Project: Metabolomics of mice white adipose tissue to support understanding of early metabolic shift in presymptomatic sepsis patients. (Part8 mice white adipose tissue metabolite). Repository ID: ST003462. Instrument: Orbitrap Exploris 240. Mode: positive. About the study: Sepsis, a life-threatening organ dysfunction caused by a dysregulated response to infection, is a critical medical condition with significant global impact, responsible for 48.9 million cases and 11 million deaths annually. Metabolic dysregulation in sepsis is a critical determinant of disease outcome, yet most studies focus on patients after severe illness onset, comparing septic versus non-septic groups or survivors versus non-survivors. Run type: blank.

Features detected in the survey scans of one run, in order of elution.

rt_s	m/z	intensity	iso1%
464	381.297	2.0e5	-
465	199.180	4.2e5	-
465	203.086	4.0e5	-
465	121.101	1.7e5	-
465	246.222	3.7e5	-
465	115.075	3.4e5	-
465	151.148	3.1e5	-
465	133.101	2.9e5	-
465	123.080	2.7e5	-
465	119.086	2.7e5	-
465	135.117	2.4e5	-
465	129.091	2.4e5	-
465	117.091	2.0e5	-
465	139.112	1.9e5	-
466	310.201	2.5e5	-
467	658.287	3.5e5	-
467	85.065	1.9e5	-
467	195.138	4.0e5	-
467	279.093	3.4e5	-
467	241.178	3.4e5	-
467	243.159	2.1e5	-
467	255.195	1.9e5	-
468	217.144	3.1e5	-
468	271.190	1.7e5	-
469	269.175	2.4e5	-
469	365.303	1.6e5	-
469	251.163	1.4e5	-
469	212.165	1.7e5	-
469	127.112	1.2e5	-
470	241.141	4.1e5	-
470	391.209	3.8e5	-
470	229.143	1.9e5	-
471	201.148	3.7e5	-
471	100.076	3.0e5	-
471	99.044	2.3e5	-
471	351.216	2.0e5	-
471	219.138	1.6e5	-
471	442.338	1.6e5	-
471	200.165	1.5e5	-
471	237.147	4.0e5	-
471	137.132	3.4e5	-
471	185.154	2.1e5	-
471	117.055	1.8e5	-
471	193.122	1.2e5	-
472	102.091	3.6e5	-
472	281.174	2.0e5	-
472	197.117	1.1e5	-
473	268.238	2.3e5	-
473	267.925	1.7e5	-
473	173.078	1.6e5	-
473	179.107	1.3e5	-
473	236.072	1.3e5	-
473	386.254	3.9e5	-
473	685.435	1.4e5	-
473	116.071	1.2e5	-
473	297.242	1.2e5	-
474	244.206	4.4e5	-
474	226.123	3.5e5	-
474	207.174	1.8e5	-
474	247.227	1.0e5	-
475	313.957	1.1e5	-
475	308.186	4.2e5	-
475	179.143	1.8e5	-
476	210.185	2.4e5	-
476	163.148	1.2e5	-
476	271.227	1.1e5	-
476	191.179	1.1e5	-
477	286.201	1.9e5	-
477	181.159	1.6e5	-
477	263.889	1.2e5	-
477	256.300	1.3e5	-
477	146.974	1.1e5	-
478	299.162	4.4e5	-
478	369.384	3.4e5	-
478	396.274	3.4e5	-
478	311.185	3.1e5	-
478	163.075	2.0e5	-
478	283.190	2.0e5	-
479	205.159	3.6e5	-
479	312.217	1.9e5	-
479	125.096	1.2e5	-
479	207.138	1.1e5	-
479	128.107	8.8e4	-
479	309.204	4.3e5	-
479	427.317	4.1e5	-
479	187.148	3.7e5	-
479	153.091	1.8e5	-
480	223.169	3.1e5	-
480	382.296	1.8e5	-
480	240.196	1.7e5	-
481	213.149	3.8e5	-
481	339.214	2.3e5	-
481	153.127	1.9e5	-
481	139.112	1.6e5	-
481	281.211	1.6e5	-
481	115.039	1.1e5	-
481	332.860	1.1e5	-
481	285.206	3.3e5	-
481	307.188	2.8e5	-
481	241.143	2.7e5	-
